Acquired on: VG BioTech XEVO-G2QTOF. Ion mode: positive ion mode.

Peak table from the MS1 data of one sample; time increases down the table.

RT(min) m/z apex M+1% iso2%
2.33 158.080 6.8e2 - -
2.33 226.068 5.8e2 - -
2.34 128.951 5.0e2 - -
2.34 231.049 4.8e2 - -
2.34 154.990 3.9e2 - -
2.35 127.040 7.9e2 - -
2.35 394.198 4.3e2 - -
2.36 407.162 3.4e2 - -
2.36 307.049 3.7e2 - -
2.36 141.957 3.5e2 - -
2.37 454.167 9.6e2 - -
2.37 407.150 5.2e2 - -
2.37 132.053 3.9e2 - -
2.37 327.044 3.8e2 - -
2.38 150.062 4.8e2 - -
2.38 190.087 6.8e2 - -
2.38 107.050 5.6e2 - -
2.39 358.087 5.1e2 - -
2.39 485.216 1.0e3 - -
2.39 103.055 7.3e2 - -
2.39 168.094 5.0e2 - -
2.40 394.128 1.0e3 17 -
2.40 223.053 3.8e2 - -
2.41 320.133 4.9e2 - -
2.41 182.985 6.4e2 - -
2.41 140.071 5.5e2 - -
2.41 169.978 5.3e2 - -
2.41 385.110 4.7e2 - -
2.42 112.076 5.7e2 - -
2.42 358.092 5.4e2 - -
2.42 196.062 7.3e2 - -
2.42 223.051 6.2e2 - -
2.42 159.084 4.1e2 - -
2.42 141.958 5.1e2 - -
2.42 385.112 6.7e2 24 -
2.42 146.058 3.6e2 - -
2.43 221.092 5.2e2 - -
2.43 128.951 5.2e2 - -
2.43 358.095 6.9e2 21 -
2.43 130.967 7.4e2 - -
2.44 124.038 5.9e2 - -
2.44 358.089 9.0e2 - -
2.45 162.055 8.1e2 - -
2.45 320.131 4.5e2 - -
2.45 130.087 3.7e2 - -
2.45 279.140 4.2e2 - -
2.45 146.061 6.9e2 - -
2.45 385.115 6.1e2 - -
2.45 132.084 4.2e2 - -
2.45 109.025 3.4e2 - -
2.45 140.073 3.6e2 - -
2.46 195.122 4.1e2 - -
2.46 290.090 4.3e2 - -
2.46 169.980 5.7e2 - -
2.46 116.071 4.3e2 - -
2.46 227.103 9.1e2 16 -
2.46 479.102 6.9e2 - -
2.47 232.050 4.1e2 - -
2.47 357.080 3.4e2 - -
2.47 159.029 8.8e2 - -
2.47 213.044 7.0e2 - -
2.47 643.108 5.6e2 - -
2.47 249.066 4.3e2 - -
2.47 439.217 9.5e2 - -
2.47 225.079 8.0e2 - -
2.47 221.094 4.5e2 - -
2.47 182.990 4.8e2 - -
2.47 195.124 4.7e2 - -
2.47 99.045 4.4e2 - -
2.47 173.128 3.7e2 - -
2.47 937.191 3.5e2 45 -
2.47 147.074 3.4e2 - -
2.47 461.093 8.0e2 - -
2.47 97.028 5.8e2 - -
2.47 357.083 5.2e2 - -
2.47 642.093 4.0e2 - -
2.48 479.106 9.0e2 28 -
2.48 145.052 7.6e2 - -
2.48 213.034 5.0e2 - -
2.48 279.134 4.4e2 - -
2.48 249.061 4.3e2 - -
2.48 643.117 8.1e2 28 -
2.48 461.102 7.7e2 - -
2.48 392.105 6.5e2 - -
2.48 105.018 6.2e2 - -
2.48 273.063 4.8e2 - -
2.48 85.029 4.6e2 - -
2.48 277.094 4.1e2 - -
2.48 433.130 3.6e2 38 -
2.48 145.048 6.9e2 - -
2.48 349.024 5.2e2 - -
2.48 642.111 9.2e2 - -
2.48 213.039 7.4e2 - -
2.48 290.089 4.0e2 - -
2.49 225.076 8.3e2 - -
2.49 384.110 3.8e2 - -
2.49 312.129 5.8e2 - -
2.49 271.076 3.7e2 - -
2.49 471.098 5.1e2 - -
2.50 471.104 6.7e2 - -
2.50 243.134 4.2e2 - -
2.50 642.099 3.5e2 - -
2.50 184.100 6.4e2 - -
2.50 389.044 3.8e2 - -
2.51 240.050 4.8e2 - -
2.51 184.097 6.3e2 14 -
2.51 128.952 5.5e2 - -
2.51 169.979 6.9e2 - -
2.51 221.120 6.2e2 - -
2.51 221.124 5.9e2 - -
2.51 206.139 4.2e2 - -
2.52 243.135 3.8e2 - -
2.52 242.151 4.6e2 - -
2.52 130.051 4.1e2 - -
2.52 154.990 3.7e2 - -
2.52 253.063 5.6e2 - -
2.53 341.133 3.9e2 - -
2.53 182.986 8.1e2 - -
2.53 319.127 5.2e2 - -
2.54 128.949 4.9e2 - -
2.54 154.992 5.0e2 - -
2.55 154.990 4.3e2 - -
2.55 319.130 9.8e2 - -
2.55 225.077 9.5e2 - -
2.55 182.982 3.7e2 - -
2.55 171.994 3.7e2 - -
2.55 174.132 3.7e2 - -
2.55 175.116 5.7e2 - -
2.55 203.139 3.9e2 - -
2.56 128.144 8.9e2 - -
2.56 194.139 5.7e2 - -
2.56 240.054 3.6e2 - -
2.57 203.139 4.1e2 - -
2.57 125.025 5.4e2 - -
2.57 355.110 5.0e2 - -
2.57 158.084 4.7e2 - -
2.58 141.959 5.9e2 - -
2.58 219.082 8.3e2 - -
2.58 158.080 4.7e2 - -
2.58 396.143 4.8e2 - -
2.58 337.105 4.0e2 - -
2.58 116.072 3.7e2 - -
2.59 125.023 8.9e2 - -
2.59 171.994 3.7e2 - -
2.59 189.122 3.5e2 - -
2.59 229.157 4.1e2 - -
2.60 182.987 4.9e2 - -
2.60 188.114 4.6e2 - -
2.60 355.108 4.0e2 - -
2.60 128.948 4.0e2 - -
2.60 229.152 3.8e2 - -
2.60 144.049 5.1e2 - -
2.61 144.048 4.4e2 - -
2.61 210.074 3.6e2 - -
2.61 207.066 5.7e2 - -
2.63 400.149 8.1e2 - -
2.63 194.119 5.9e2 - -
2.63 170.098 3.8e2 - -
2.64 243.134 5.5e2 - -
2.64 170.100 5.8e2 - -
2.64 113.965 3.6e2 - -
2.65 154.990 4.5e2 - -
2.65 141.960 5.1e2 - -
2.66 169.977 6.7e2 - -
2.67 141.957 3.6e2 - -
2.67 335.114 5.4e2 - -
2.68 130.051 4.1e2 - -
2.68 128.951 7.1e2 - -
2.68 135.101 5.9e2 - -
2.68 319.136 4.7e2 - -
2.68 169.980 4.2e2 - -
2.69 261.061 4.9e2 - -
2.70 116.070 4.6e2 - -
2.71 182.986 7.2e2 - -
2.71 154.992 5.1e2 - -
2.71 486.129 4.8e2 - -
2.71 286.002 4.7e2 - -
2.71 171.994 4.3e2 - -
2.71 229.152 3.4e2 - -
2.72 161.063 5.3e2 - -
2.72 299.101 7.0e2 - -
2.72 199.985 4.1e2 - -
2.73 356.072 3.4e2 - -
2.73 487.119 6.6e2 - -
2.73 324.154 4.2e2 - -
2.73 171.992 3.8e2 - -
2.74 486.128 6.8e2 - -
2.74 284.993 4.3e2 - -
2.74 239.150 7.2e2 - -
2.74 486.135 3.8e2 - -
2.75 239.146 5.2e2 - -
2.75 128.951 8.2e2 - -
2.76 116.073 3.6e2 - -
2.76 485.125 8.6e2 - -
2.77 130.050 3.4e2 - -
2.78 362.135 5.7e2 - -
2.78 141.959 5.8e2 - -
2.79 130.966 7.2e2 - -
2.79 154.993 4.0e2 - -
2.80 161.081 6.1e2 - -
2.80 229.157 6.9e2 - -
2.80 182.985 6.3e2 - -
2.80 169.979 4.7e2 - -
2.80 115.059 3.9e2 - -
2.80 111.023 3.5e2 - -
2.81 277.007 4.2e2 - -
2.81 162.074 3.5e2 - -
2.82 182.062 3.6e2 - -
2.82 154.990 4.9e2 - -
2.82 161.084 4.7e2 - -
2.82 146.062 6.1e2 - -
2.83 130.048 4.0e2 - -
2.83 169.978 7.3e2 - -
2.83 607.171 5.3e2 - -
2.83 192.066 4.8e2 - -
2.83 231.048 3.8e2 - -
2.84 607.185 6.5e2 - -
2.84 277.164 4.9e2 - -
2.84 445.125 4.2e2 - -
2.84 159.093 7.3e2 - -
2.84 182.988 3.9e2 - -
2.84 395.012 4.7e2 - -
2.84 307.164 4.7e2 24 -
2.84 207.067 4.4e2 - -
2.84 190.076 3.5e2 - -
2.85 281.096 7.5e2 - -
2.85 334.039 3.8e2 - -
2.85 333.153 3.4e2 - -
2.86 277.167 1.0e3 - -
2.86 159.088 3.5e2 - -
2.86 307.170 9.0e2 - -
2.86 334.033 5.0e2 - -
2.86 268.103 4.4e2 - -
2.86 117.091 4.3e2 - -
2.86 193.051 4.2e2 - -
2.87 196.044 4.9e2 - -
2.87 334.039 3.5e2 - -
2.87 191.107 4.0e2 - -
2.87 196.048 7.6e2 - -
2.87 536.121 6.1e2 - -
2.87 207.067 4.3e2 - -
2.87 137.024 4.8e2 - -
2.87 396.015 4.4e2 - -
2.87 190.099 4.3e2 - -
2.87 87.027 3.8e2 - -
2.88 343.110 7.0e2 37 -
2.88 193.048 5.4e2 - -
2.88 426.137 4.1e2 - -
2.88 474.971 4.1e2 - -
2.88 235.156 5.7e2 - -
2.88 147.030 4.5e2 - -
2.88 114.055 4.1e2 - -
2.89 477.982 4.3e2 - -
2.89 82.065 6.8e2 - -
2.89 130.066 3.4e2 - -
2.89 164.037 4.4e2 - -
2.89 190.098 3.5e2 - -
2.89 475.977 6.8e2 - -
2.90 181.054 8.3e2 - -
2.90 182.047 8.2e2 - -
2.90 536.130 5.6e2 - -
2.90 374.082 5.3e2 - -
2.90 177.055 4.9e2 - -
2.90 125.024 7.4e2 - -
2.90 155.033 6.1e2 - -
2.90 475.982 5.5e2 - -
2.90 235.152 3.9e2 - -
2.90 155.035 5.9e2 - -
2.90 181.056 4.8e2 - -
2.90 343.101 3.6e2 - -
2.91 231.053 7.1e2 24 -
2.91 127.039 8.4e2 - -
2.92 163.077 5.0e2 - -
2.93 163.075 7.2e2 - -
2.93 395.015 4.0e2 43 -
2.93 141.960 3.5e2 - -
2.93 342.107 3.7e2 - -
2.94 377.085 8.9e2 - -
2.94 478.095 6.3e2 - -
2.94 231.171 4.7e2 - -
2.95 140.070 3.4e2 - -
2.95 186.956 7.3e2 - -
2.95 191.031 4.8e2 - -
2.95 478.102 5.8e2 - -
2.96 169.974 3.8e2 18 -
2.96 182.983 4.6e2 - -
2.96 182.987 4.6e2 - -
2.97 196.065 4.2e2 - -
2.97 186.957 9.5e2 - -
2.97 158.078 5.4e2 - -
2.98 128.951 7.4e2 - -
2.98 169.978 6.8e2 - -
2.98 381.185 3.9e2 - -
2.98 130.050 3.6e2 - -
2.99 158.082 4.2e2 - -
2.99 130.967 7.2e2 - -
2.99 182.986 6.4e2 - -
2.99 323.165 5.0e2 - -
2.99 381.172 4.9e2 - -
2.99 413.047 8.0e2 - -
3.00 113.964 3.6e2 - -
3.00 193.051 6.4e2 - -
3.00 207.063 5.0e2 - -
3.00 141.958 4.1e2 - -
3.01 110.019 4.8e2 - -
3.01 499.143 3.5e2 - -
3.01 130.966 6.5e2 - -
3.02 127.042 3.6e2 - -
3.02 154.991 4.8e2 - -
3.02 171.994 3.5e2 - -
3.03 254.109 3.4e2 - -
3.03 155.155 4.5e2 - -
3.03 169.980 4.8e2 - -
3.03 425.086 3.7e2 - -
3.04 440.042 5.6e2 - -
3.04 169.976 4.2e2 - -
3.04 130.968 5.8e2 - -
3.04 548.034 4.0e2 - -
3.04 452.114 3.6e2 - -
3.05 186.959 4.5e2 - -
3.05 416.158 9.6e2 - -
3.05 234.098 4.8e2 - -
3.06 204.122 4.8e2 - -
3.06 186.127 3.4e2 - -
3.06 467.072 7.7e2 - -
3.06 548.040 5.3e2 - -
3.06 161.062 4.0e2 - -
3.06 494.116 3.7e2 - -
3.07 907.265 4.5e2 - -
3.07 452.121 3.5e2 - -
3.07 136.113 6.5e2 - -
3.07 279.134 4.7e2 - -
3.07 170.101 3.5e2 - -
3.07 209.053 4.4e2 - -
3.07 189.046 4.3e2 - -
3.07 255.108 3.8e2 - -
3.07 190.053 3.8e2 - -
3.07 204.118 3.5e2 - -
3.07 175.035 5.4e2 - -
3.08 278.167 4.7e2 - -
3.08 494.122 6.2e2 - -
3.08 175.041 3.7e2 - -
3.09 239.052 6.4e2 - -
3.10 415.166 7.4e2 - -
3.10 422.039 4.0e2 - -
3.10 371.107 4.0e2 - -
3.10 185.121 4.9e2 - -
3.10 174.037 8.2e2 - -
3.10 189.049 8.4e2 - -
3.10 138.130 5.3e2 - -
3.10 368.105 4.3e2 - -
3.11 502.982 6.1e2 - -
3.11 449.070 5.5e2 - -
3.11 817.178 3.6e2 - -
3.11 239.049 6.7e2 - -
3.11 498.171 6.2e2 37 -
3.11 190.055 3.9e2 - -
3.11 162.037 5.0e2 - -
3.11 184.112 4.0e2 - -
3.11 502.990 5.8e2 - -
3.11 498.165 5.2e2 43 -
3.11 131.067 6.3e2 - -
3.11 370.109 5.6e2 - -
3.12 423.032 3.7e2 - -
3.12 449.105 6.8e2 - -
3.12 351.108 3.9e2 - -
3.13 611.141 3.5e2 - -
3.16 182.987 5.6e2 - -
3.16 193.049 4.5e2 - -
3.16 339.119 3.8e2 - -
3.17 154.990 4.2e2 - -
3.17 293.102 3.5e2 - -
3.17 293.097 4.1e2 - -
3.18 128.951 6.4e2 - -
3.18 113.963 3.4e2 - -
3.18 353.130 6.2e2 - -
3.18 369.115 4.3e2 - -
3.18 339.116 4.3e2 - -
3.19 339.125 5.6e2 - -
3.19 141.958 5.4e2 - -
3.19 182.984 6.0e2 - -
3.20 169.981 4.9e2 - -
3.20 466.143 4.5e2 34 -
3.20 160.075 6.3e2 - -
3.21 130.052 3.6e2 - -
3.21 110.020 3.5e2 - -
3.21 219.105 6.2e2 - -
3.22 169.978 7.6e2 - -
3.23 130.967 6.8e2 - -
3.23 219.104 7.0e2 - -
3.24 351.111 3.5e2 - -
3.24 171.994 3.8e2 - -
3.24 130.051 5.4e2 - -
3.25 307.176 5.8e2 - -
3.25 423.138 3.9e2 - -
3.25 130.968 7.5e2 - -
3.25 440.151 7.1e2 - -
3.25 199.989 3.4e2 - -
3.26 411.109 3.5e2 - -
3.26 169.981 6.0e2 - -
